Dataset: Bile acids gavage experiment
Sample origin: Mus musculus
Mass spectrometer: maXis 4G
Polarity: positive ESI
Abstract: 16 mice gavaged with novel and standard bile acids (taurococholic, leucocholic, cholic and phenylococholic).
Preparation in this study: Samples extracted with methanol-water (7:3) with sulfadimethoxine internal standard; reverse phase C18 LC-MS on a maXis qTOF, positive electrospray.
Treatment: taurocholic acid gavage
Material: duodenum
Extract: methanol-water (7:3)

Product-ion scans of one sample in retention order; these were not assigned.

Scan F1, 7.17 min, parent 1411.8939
LARGE, >10%: 963.643,483.327,482.322 | SMALL, <10%: 965.626,964.648,504.316,485.321,484.327,465.316,464.313,341.300

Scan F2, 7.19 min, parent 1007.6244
LARGE, >10%: 526.292,525.373,524.370,483.326,482.322,464.310,341.304,184.075 | SMALL, <10%: 546.358,528.299,527.291,526.375,522.359,508.310,506.354,505.309,504.303,484.328,465.316,465.236,421.271,342.306,185.078,104.112

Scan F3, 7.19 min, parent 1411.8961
LARGE, >10%: 963.640,483.327,482.322 | SMALL, <10%: 1218.966,965.629,964.647,546.356,526.278,525.381,524.361,504.305,485.338,484.334,483.226,464.315,341.302

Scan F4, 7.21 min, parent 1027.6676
LARGE, >10%: 547.354,546.350,524.367 | SMALL, <10%: 548.359,526.381,525.367,505.311,504.306,488.281,487.276,487.204,184.073,105.116,104.111

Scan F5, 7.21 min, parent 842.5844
LARGE, >10%: 547.355,546.350,487.275,104.111 | SMALL, <10%: 549.362,548.357,546.265,524.373,488.286,421.307,146.982,105.112

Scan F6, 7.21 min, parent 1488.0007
LARGE, >10%: 1006.687,1005.692,525.369,524.368 | SMALL, <10%: 1070.742,1048.747,1047.737,1007.700,1007.636,1005.582,964.634,963.650,527.369,526.369,524.310,482.342

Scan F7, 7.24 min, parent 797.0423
LARGE, >10%: 547.353,546.350,525.371,524.366,104.112 | SMALL, <10%: 627.464,548.354,526.375,525.314,506.355,488.282,487.276,184.076

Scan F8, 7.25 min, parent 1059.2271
LARGE, >10%: 1048.737,1047.733,547.354,546.349,525.372,524.370 | SMALL, <10%: 1050.709,1049.764,1048.652,1047.622,627.468,549.306,548.354,546.274,526.376,526.297,524.266,524.218,395.181,341.297,239.101,221.184,105.109,104.112

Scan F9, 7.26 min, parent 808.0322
LARGE, >10%: 547.354,546.351,184.075,104.112 | SMALL, <10%: 805.530,668.453,625.535,572.367,549.350,548.358,547.279,525.374,524.369,506.362,489.290,488.286,487.278,482.317,235.159,105.110

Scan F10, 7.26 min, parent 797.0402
LARGE, >10%: 547.350,546.353,525.370,524.369,184.072,104.111 | SMALL, <10%: 627.492,550.356,548.349,548.233,538.395,527.375,526.378,507.355,506.361,488.281,487.279,470.043,467.192,341.298,258.108,251.195,223.171,186.092,105.116

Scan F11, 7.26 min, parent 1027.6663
LARGE, >10%: 547.351,546.351,525.373,524.367,104.109 | SMALL, <10%: 550.385,548.344,548.286,507.257,506.330,505.308,504.305,490.290,488.279,487.275,421.253,342.300,341.308,333.198,204.091,185.081,184.071

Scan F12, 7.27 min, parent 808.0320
LARGE, >10%: 547.353,546.349,524.360,184.075 | SMALL, <10%: 804.538,745.487,625.525,586.196,548.357,526.382,525.371,504.281,488.186,487.278,463.318,215.100,185.082,104.111

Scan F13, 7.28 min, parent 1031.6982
LARGE, >10%: 546.352,525.376,524.368,508.339 | SMALL, <10%: 550.382,549.295,548.348,548.294,547.352,527.383,526.373,526.318,510.344,509.347,506.358,504.303,490.334,487.273,367.322,341.310,216.056,184.074,104.111

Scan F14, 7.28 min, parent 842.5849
LARGE, >10%: 547.354,546.351,487.276,104.111 | SMALL, <10%: 548.355,524.380,488.321,488.279,488.209,487.228,465.219,441.255,363.160,186.082,184.069,176.062

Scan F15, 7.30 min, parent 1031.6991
LARGE, >10%: 548.296,547.352,546.348,525.374,524.367,509.341,508.341,184.076,104.112 | SMALL, <10%: 549.302,548.361,527.315,526.396,526.317,509.261,506.386,506.325,505.316,504.312,491.324,490.345,487.280,421.267,368.325,367.321,341.299,307.294,88.041

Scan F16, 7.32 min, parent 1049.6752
LARGE, >10%: 526.310,525.370,524.368,341.304 | SMALL, <10%: 1047.729,546.352,527.311,526.373,509.304,508.301,506.357,421.268,354.300,342.306,260.051,184.074,106.053,104.110

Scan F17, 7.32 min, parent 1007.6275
LARGE, >10%: 547.354,546.345,526.325,525.368,524.369,483.328,482.321,464.308,342.305,341.301,184.072 | SMALL, <10%: 549.285,548.295,527.398,527.318,526.380,523.345,508.299,506.364,487.276,484.313,465.324,421.262,354.293,260.056,198.048,155.011,104.110

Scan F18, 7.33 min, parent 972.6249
LARGE, >10%: 546.351,527.310,526.362,526.310,525.374,524.369,508.293,341.303 | SMALL, <10%: 551.399,548.361,548.297,547.362,528.321,525.481,524.292,509.297,506.388,504.300,488.251,483.337,482.320,421.272,356.205,342.309,341.274,260.049,175.122,106.054

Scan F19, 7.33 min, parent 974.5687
LARGE, >10%: 546.356,527.310,526.310,525.368,524.367,508.305,421.272,341.300 | SMALL, <10%: 572.369,550.379,548.359,548.292,547.355,526.371,524.311,509.313,496.314,488.273,487.279,422.272,355.308,342.300,260.052,184.075,173.027,155.010,106.051,104.113

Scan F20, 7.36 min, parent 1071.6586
LARGE, >10%: 1069.725,551.387,550.383,549.297,548.348,548.291,547.352,546.350,524.372,104.110 | SMALL, <10%: 573.369,572.363,570.283,552.454,549.346,544.329,538.386,532.376,525.372,487.276,467.327,466.324,461.273,445.267,341.301,207.996,184.075,105.118

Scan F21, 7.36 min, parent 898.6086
LARGE, >10%: 547.352,546.351,487.276,104.111 | SMALL, <10%: 573.365,572.366,548.357,548.295,546.244,545.351,544.333,524.371,488.281,466.327,456.164,445.259,341.303,229.984,184.073,146.986,129.103

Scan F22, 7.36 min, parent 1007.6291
LARGE, >10%: 572.358,548.293,547.351,546.348,526.321,524.367,483.323,482.320,421.272,341.306 | SMALL, <10%: 898.414,662.779,550.387,527.300,526.379,525.359,508.283,485.265,466.326,465.311,464.309,421.228,342.316,260.116,249.173,214.067,184.079,104.110

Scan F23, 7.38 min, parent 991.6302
LARGE, >10%: 546.346,526.313,525.373,524.366,467.333,466.329,421.268,341.303 | SMALL, <10%: 573.360,572.378,548.299,547.355,528.330,527.315,526.378,509.304,508.307,469.349,468.342,423.284,392.295,354.297,342.305,312.332,184.079,107.058,106.056,104.113

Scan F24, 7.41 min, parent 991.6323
LARGE, >10%: 546.370,546.326,526.311,525.372,524.367,508.300,468.343,467.331,466.325,448.313,421.262,342.294,341.307,312.327,184.074,106.053,104.114 | SMALL, <10%: 617.833,570.279,547.338,528.319,527.362,482.314,260.063,209.153,173.022,167.184,105.076

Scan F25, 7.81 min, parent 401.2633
LARGE, >10%: 401.265,311.237,199.149,171.117,159.119,157.101,155.088,145.101,133.104,119.091,106.076 | SMALL, <10%: 270.226,205.155,187.156,185.132,184.082,183.116,181.103,175.147,161.137,145.071,135.121,131.085,129.071,128.063,105.072,93.078,79.056

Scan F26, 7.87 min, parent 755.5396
LARGE, >10%: 402.267,401.264,377.264 | SMALL, <10%: 403.269,378.267,184.074

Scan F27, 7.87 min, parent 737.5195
LARGE, >10%: 735.574,734.567,411.200,380.271,379.272,378.268,377.263,263.236,185.077,184.074 | SMALL, <10%: 414.205,413.195,412.206,409.194,408.190,385.173,384.243,383.746,383.243,383.163,381.233,379.225,357.235,337.274,315.091,264.240,246.226,245.224

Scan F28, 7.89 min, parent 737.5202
LARGE, >10%: 734.568,379.271,378.269,377.267,185.077,184.075 | SMALL, <10%: 735.579,414.204,413.196,412.211,411.203,409.206,401.270,386.263,383.762,383.244,381.241,380.271,357.237,337.273,263.237,245.222,186.076,179.181,149.135,147.121,125.005,109.103

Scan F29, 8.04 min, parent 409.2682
LARGE, >10%: 169.027,150.057,133.033,113.004,104.056 | SMALL, <10%: 364.266,295.149,288.261,263.226,189.134,151.072,137.105,131.988,119.087,117.078,95.092

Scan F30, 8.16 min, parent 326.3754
LARGE, >10%: 326.375,186.224,184.209,147.123,117.075,91.061 | SMALL, <10%: 213.160,187.229,187.147,173.138,171.118,161.132,159.112,149.131,145.102,135.080,133.099,131.089,130.083,129.077,128.069,121.107,119.090,115.057,105.074,95.087,93.076,77.045
